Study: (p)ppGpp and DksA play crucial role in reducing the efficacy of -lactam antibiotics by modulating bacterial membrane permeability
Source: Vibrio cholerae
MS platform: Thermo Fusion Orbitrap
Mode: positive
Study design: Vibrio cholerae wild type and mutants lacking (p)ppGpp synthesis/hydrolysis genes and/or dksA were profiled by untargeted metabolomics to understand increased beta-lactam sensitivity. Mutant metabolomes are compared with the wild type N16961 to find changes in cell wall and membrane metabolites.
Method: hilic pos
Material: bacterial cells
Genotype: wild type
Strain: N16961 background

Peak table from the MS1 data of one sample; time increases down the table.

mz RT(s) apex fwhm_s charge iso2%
564.3381 102 6.3e3 27 - -
346.3316 104 7.3e4 9 1 -
777.8520 104 6.7e4 7 - -
775.8549 104 6.7e4 7 - -
773.8577 104 6.2e4 7 - -
796.7844 104 4.6e4 5 - -
794.7870 104 3.7e4 7 - -
779.8495 104 3.7e4 7 - -
798.7816 104 3.7e4 7 - -
817.7139 104 3.4e4 11 - -
771.8608 104 2.7e4 5 - -
800.7786 104 2.7e4 5 - -
819.7110 104 2.7e4 12 - -
285.0982 104 2.1e4 11 - -
821.7083 104 1.9e4 7 - -
781.8463 104 1.6e4 7 - -
256.2635 104 7.2e3 18 - -
758.9196 105 6.1e4 9 - -
122.0813 105 5.4e4 35 - -
750.9315 105 5.2e4 7 - -
335.2540 105 3.3e4 12 - -
760.9168 105 3.3e4 5 - -
574.9869 105 2.6e4 11 - -
738.9516 105 2.0e4 7 - -
333.0805 105 1.7e4 9 - -
94.0322 105 1.2e4 11 - -
342.3731 105 1.0e4 11 - -
502.2435 105 8.1e3 18 - -
110.0602 105 7.4e3 11 - -
115.0877 105 6.6e3 28 - -
127.0503 107 2.8e4 12 - -
288.2897 107 1.5e4 7 - -
343.2957 107 1.3e4 11 - -
369.1517 107 1.1e4 9 - -
187.1264 107 8.9e3 64 - -
274.2321 107 8.0e3 7 - -
150.0550 109 6.4e4 12 - -
312.0959 109 2.7e4 19 - -
314.3417 109 1.7e4 11 - -
730.9987 109 1.0e4 27 - -
309.2466 109 7.8e3 32 - -
252.1092 109 7.6e3 16 - -
221.1384 109 7.1e3 18 - -
233.0669 109 6.7e3 18 - -
466.9834 109 6.3e3 23 - -
251.1503 111 2.5e4 23 - -
260.2585 111 1.1e4 9 - -
154.0863 111 9.0e3 21 - -
273.0715 111 8.8e3 9 - -
732.9960 112 1.9e4 30 - -
494.5661 112 1.1e4 9 - -
214.1550 112 8.4e3 14 - -
107.0704 112 6.1e3 11 - -
360.9773 114 5.2e4 46 - -
139.0503 114 4.6e4 25 - -
728.0051 114 3.9e4 32 - -
286.3105 114 2.9e4 16 1 -
362.9739 114 2.2e4 32 - -
722.0164 114 1.2e4 28 - -
615.5285 114 9.2e3 20 - -
411.9830 114 8.5e3 27 - -
188.1281 114 6.5e3 14 - -
720.0189 116 2.1e4 28 - -
148.0969 116 1.2e4 18 - -
170.0812 116 8.7e3 12 - -
562.5249 118 4.1e4 28 - -
724.5298 118 3.1e4 27 1 -
121.0397 118 2.7e4 27 - -
494.3242 118 9.0e3 12 - -
743.9820 118 7.7e3 23 - -
375.0169 118 7.6e3 16 - -
402.5170 118 6.1e3 20 - -
482.3243 120 2.2e4 11 - -
884.5383 120 2.1e4 25 - -
566.5190 120 1.5e4 25 1 -
147.0765 120 1.2e4 12 - -
163.1230 120 1.0e4 12 - -
236.0379 120 7.3e3 12 - -
559.5292 120 7.1e3 12 - -
430.0171 120 6.3e3 20 - -
739.9875 121 7.2e4 32 - -
305.9764 121 2.6e4 28 - -
307.9735 121 1.7e4 30 - -
982.0775 121 1.6e4 20 - -
291.0382 121 1.5e4 20 - -
616.5268 121 1.1e4 27 - -
183.0347 121 8.9e3 16 - -
519.9865 121 8.3e3 28 - -
517.9896 121 6.3e3 18 - -
885.5366 123 2.1e4 27 1 -
718.0221 123 2.1e4 30 - -
363.5535 123 2.1e4 12 - -
474.5525 123 2.1e4 20 - -
714.5640 123 1.5e4 14 - -
875.5711 123 1.4e4 18 1 -
654.0732 123 1.3e4 12 - -
286.0441 123 1.2e4 18 - -
413.9801 123 1.1e4 23 - -
390.0550 123 9.5e3 14 - -
484.0188 123 9.3e3 23 - -
871.5772 123 8.0e3 14 - -
527.5558 123 7.4e3 11 - -
250.9762 123 6.0e3 16 - -
658.0667 125 7.1e4 20 - -
395.0477 125 6.8e4 20 - -
503.0510 125 4.7e4 20 - -
495.0629 125 3.8e4 20 - -
549.0648 125 2.6e4 20 - -
565.5206 125 2.6e4 28 - -
492.2488 125 2.2e4 14 1 -
196.0671 125 2.2e4 20 - -
554.5558 125 1.7e4 18 - -
726.5275 125 1.5e4 25 1 -
551.5605 125 1.3e4 20 - -
348.5151 125 1.1e4 23 - -
725.0497 125 1.0e4 16 - -
199.9699 125 8.8e3 28 - -
455.5201 125 7.4e3 20 - -
627.9901 125 6.6e3 25 - -
347.5165 125 6.5e3 16 - -
873.0751 127 9.3e4 20 - -
448.0508 127 9.3e4 18 1 38
872.0765 127 8.8e4 20 - -
289.0411 127 8.4e4 20 - -
660.0637 127 7.4e4 20 - -
181.0376 127 6.9e4 20 - -
232.0438 127 6.3e4 20 - -
871.0780 127 5.5e4 16 - -
662.0606 127 5.3e4 20 - -
563.5235 127 5.1e4 27 - -
365.5505 127 5.1e4 18 - -
389.0565 127 5.0e4 20 - -
609.0574 127 5.0e4 18 1 38
339.0487 127 4.8e4 20 - -
603.0664 127 4.4e4 18 - -
88.0637 127 4.3e4 18 - -
366.5490 127 3.9e4 20 - -
656.0698 127 3.8e4 18 - -
473.5540 127 3.8e4 20 - -
344.0414 127 3.5e4 20 - -
418.5537 127 3.4e4 18 - -
561.5264 127 3.3e4 28 - -
392.0520 127 3.2e4 16 - -
723.5318 127 3.0e4 28 - -
604.0650 127 3.0e4 18 - -
234.0409 127 3.0e4 20 - -
71.0372 127 2.9e4 20 - -
722.5329 127 2.7e4 28 - -
664.0576 127 2.7e4 21 - -
741.9844 127 2.6e4 32 - -
470.5586 127 2.6e4 14 - -
341.0454 127 2.4e4 16 - -
337.0515 127 2.4e4 20 - -
312.5472 127 2.4e4 16 - -
194.0701 127 2.3e4 20 - -
420.5508 127 2.2e4 18 - -
819.0738 127 2.2e4 20 - -
397.0447 127 2.1e4 20 - -
882.5416 127 2.1e4 25 - -
821.0699 127 2.1e4 20 - -
356.9825 127 2.0e4 30 - -
394.0489 127 2.0e4 16 - -
558.0515 127 2.0e4 16 - -
721.5342 127 2.0e4 25 - -
979.0817 127 1.9e4 12 1 91
817.0766 127 1.9e4 20 - -
823.0674 127 1.9e4 20 - -
712.5671 127 1.6e4 11 - -
505.0482 127 1.6e4 20 - -
475.5511 127 1.5e4 12 - -
90.0608 127 1.5e4 18 - -
560.5280 127 1.4e4 28 - -
313.5457 127 1.4e4 18 - -
881.5431 127 1.3e4 25 - -
249.0704 127 1.3e4 18 - -
108.9930 127 1.3e4 27 - -
555.5546 127 1.3e4 12 - -
469.5598 127 1.1e4 12 - -
197.9728 127 1.1e4 28 - -
524.5606 127 1.0e4 14 - -
368.5461 127 9.5e3 14 - -
452.0451 127 9.4e3 14 - -
711.5683 127 9.2e3 18 - -
815.0791 127 9.2e3 16 - -
984.0740 127 8.7e3 18 - -
601.0691 127 8.4e3 16 - -
284.0472 127 8.3e3 14 - -
350.5122 127 8.2e3 27 - -
252.9732 127 7.8e3 25 - -
105.0903 127 7.4e3 12 - -
144.0656 127 7.4e3 12 - -
825.0645 127 7.3e3 12 - -
678.9963 127 6.7e3 21 - -
481.0236 127 6.6e3 9 - -
605.0635 128 8.7e4 20 1 97
364.5520 128 5.6e4 18 - -
472.5554 128 5.3e4 18 - -
230.0467 128 5.1e4 20 - -
442.0597 128 4.7e4 18 - -
471.5570 128 4.6e4 16 - -
564.5220 128 4.3e4 28 - -
419.5522 128 3.6e4 16 - -
870.0796 128 3.4e4 20 - -
367.5476 128 2.8e4 18 - -
417.5552 128 2.7e4 16 - -
883.5399 128 2.5e4 27 - -
311.5487 128 2.3e4 16 - -
713.5662 128 2.0e4 21 - -
552.5589 128 1.9e4 16 - -
156.9840 128 1.9e4 37 - -
869.0808 128 1.8e4 20 - -
310.5502 128 1.7e4 14 - -
548.0660 128 1.7e4 20 - -
874.5734 128 1.6e4 20 - -
303.9793 128 1.6e4 28 - -
490.2332 128 1.5e4 16 - -
873.5749 128 1.4e4 20 - -
416.5567 128 1.3e4 16 - -
714.0293 128 1.3e4 28 - -
526.5574 128 1.2e4 16 - -
73.0343 128 1.1e4 16 - -
483.0201 128 1.0e4 25 - -
482.0216 128 1.0e4 21 - -
617.5254 128 9.6e3 23 - -
358.9800 130 8.8e4 243 - -
91.9665 130 1.5e4 30 - -
978.0831 130 1.3e4 16 - -
349.5135 130 1.3e4 25 - -
540.3303 130 1.3e4 18 - -
880.5446 130 9.7e3 25 - -
86.0602 130 8.8e3 58 - -
141.1135 130 6.5e3 32 - -
246.0972 132 8.3e4 25 1 -
262.2377 132 6.6e4 18 1 -
148.0427 132 1.9e4 7 - -
736.9896 132 1.8e4 30 - -
170.1176 132 1.3e4 11 - -
173.0921 132 1.2e4 27 - -
518.3173 132 1.2e4 30 - -
316.2232 132 9.7e3 11 - -
188.1281 132 8.7e3 16 - -
102.0551 132 8.1e3 16 - -
375.1301 132 7.2e3 25 - -
141.1638 132 6.8e3 46 - -
758.9199 134 8.1e4 7 - -
264.1078 134 5.9e4 23 - -
750.9317 134 5.3e4 7 - -
426.2617 134 3.4e4 11 - -
760.9172 134 3.3e4 7 - -
738.9512 134 3.0e4 12 - -
628.3826 134 2.8e4 12 2 -
650.3958 134 2.6e4 12 2 -
672.4089 134 2.5e4 16 2 -
584.3565 134 2.5e4 11 2 -
606.3697 134 2.5e4 14 2 -
562.3436 134 2.1e4 9 2 -
167.0927 134 1.3e4 14 - -
120.0557 134 1.1e4 12 - -
128.0707 134 1.0e4 44 - -
192.1747 134 9.9e3 27 - -
171.1128 134 9.6e3 7 - -
127.0503 134 6.7e3 14 - -
235.1905 134 6.5e3 48 - -
775.8550 136 7.9e4 7 - -
777.8521 136 7.6e4 7 - -
796.7845 136 6.0e4 9 - -
773.8580 136 6.0e4 7 - -
798.7814 136 5.7e4 9 - -
794.7875 136 5.4e4 7 - -
817.7138 136 5.0e4 9 - -
819.7110 136 4.3e4 9 - -
360.2017 136 4.3e4 11 - -
779.8494 136 4.3e4 7 - -
815.7165 136 3.7e4 7 - -
349.0545 136 3.5e4 9 - -
130.0863 136 3.2e4 12 - -
800.7788 136 3.2e4 7 - -
771.8609 136 3.0e4 7 - -
821.7080 136 2.7e4 9 - -
799.7428 136 2.3e4 7 - -
803.7368 136 2.3e4 7 - -
778.8134 136 2.3e4 11 - -
802.7759 136 2.3e4 5 - -
836.6461 136 2.2e4 11 - -
842.6375 136 2.2e4 11 - -
780.8103 136 2.2e4 7 - -
822.6690 136 2.1e4 11 - -
792.7903 136 2.1e4 7 - -
716.4352 136 2.1e4 14 2 -
759.8811 136 2.1e4 7 - -
782.8075 136 2.0e4 7 - -
813.7200 136 1.6e4 7 - -
398.1307 136 1.4e4 28 - -
805.7340 136 1.4e4 11 - -
154.0863 136 1.3e4 9 - -
823.7053 136 1.2e4 11 - -
237.1346 136 9.5e3 11 - -
436.2542 136 8.6e3 21 - -
302.0637 137 6.8e4 11 - -
434.3127 137 3.5e4 23 1 -
838.6434 137 3.1e4 11 - -
840.6404 137 3.0e4 11 - -
326.3782 137 2.8e4 7 - -
801.7401 137 2.7e4 7 - -
859.5726 137 2.2e4 11 - -
861.5698 137 2.1e4 11 - -
824.6665 137 1.9e4 11 - -
694.4220 137 1.8e4 14 2 -
845.5961 137 1.6e4 9 - -
880.5022 137 1.5e4 11 - -
841.6017 137 1.4e4 9 - -
882.4993 137 1.3e4 11 - -
864.5278 137 1.3e4 7 - -
863.5674 137 1.3e4 11 - -
760.4610 137 1.3e4 7 - -
857.5752 137 1.2e4 11 - -
826.6637 137 1.1e4 11 - -
887.4544 137 1.1e4 9 - -
862.5309 137 1.0e4 9 - -
230.2479 137 1.0e4 7 - -
340.1634 137 9.9e3 12 - -
738.5278 137 8.8e3 25 - -
452.3220 137 7.6e3 25 - -
704.8863 137 7.5e3 11 - -
276.2534 137 6.4e3 14 - -
252.1091 139 8.9e4 16 - -
114.8939 139 8.7e4 18 - -
302.2075 139 7.1e4 12 1 -
334.6934 139 6.9e4 11 - -
186.8283 139 5.2e4 12 - -
264.7554 139 5.1e4 11 - -
178.9507 139 4.3e4 9 - -
414.2153 139 4.2e4 11 1 -
125.0364 139 4.0e4 9 - -
244.2635 139 3.6e4 11 - -
414.6180 139 2.5e4 11 - -
544.5116 139 2.4e4 9 - -
216.1594 139 2.0e4 28 - -
398.6441 139 1.9e4 9 - -
258.1700 139 1.7e4 35 - -
235.1190 139 1.5e4 14 - -
170.8544 139 1.5e4 12 - -
143.0816 139 1.4e4 14 - -
728.4627 139 1.4e4 18 - -
210.0795 139 1.3e4 7 - -
96.0445 139 1.3e4 12 - -
449.3487 139 1.2e4 12 - -
324.7113 139 1.2e4 9 - -
342.2386 139 1.2e4 18 - -
534.2911 139 1.1e4 21 - -
878.5049 139 1.1e4 7 - -
423.4310 139 1.0e4 7 - -
738.4479 139 1.0e4 9 - -
922.3612 139 9.9e3 9 - -
721.5067 139 9.9e3 14 - -
884.4965 139 9.5e3 9 - -
901.4317 139 9.5e3 9 - -
885.4572 139 9.3e3 9 - -
413.2171 139 9.0e3 18 - -
283.2247 139 9.0e3 18 - -
84.0445 139 8.9e3 69 - -
284.2948 139 8.0e3 9 - -
445.1200 139 7.7e3 19 - -
502.2437 139 7.4e3 11 - -
125.1074 139 7.1e3 27 - -
689.4944 139 7.1e3 21 - -
71.0857 139 6.9e3 58 - -
868.5223 139 6.8e3 7 - -
889.4516 139 6.2e3 7 - -
338.6880 141 6.6e4 11 - -
320.7167 141 5.8e4 12 - -
410.6233 141 5.6e4 9 - -
181.0285 141 5.2e4 51 - -
246.7840 141 4.5e4 11 - -
394.6493 141 4.4e4 11 - -
193.1084 141 4.3e4 14 - -
244.7869 141 4.2e4 12 - -
412.6206 141 4.0e4 11 - -
396.6466 141 4.0e4 11 - -
318.7195 141 3.9e4 12 - -
188.8252 141 3.6e4 12 - -
486.5532 141 3.6e4 9 - -
484.5558 141 3.5e4 7 - -
188.9021 141 3.5e4 7 - -
322.7140 141 3.5e4 12 - -
468.5819 141 3.5e4 11 - -
470.5792 141 3.5e4 11 - -
392.6521 141 2.8e4 11 - -
408.6261 141 2.7e4 9 - -
287.7798 141 2.6e4 11 - -
119.0605 141 2.4e4 11 - -
199.9511 141 2.4e4 7 - -
161.9952 141 2.4e4 9 - -
340.6855 141 2.1e4 11 - -
472.5764 141 2.1e4 11 - -
380.3313 141 2.0e4 7 - -
289.7770 141 2.0e4 9 - -
488.5506 141 2.0e4 7 - -
536.1655 141 1.9e4 338 - -
454.6051 141 1.9e4 9 - -
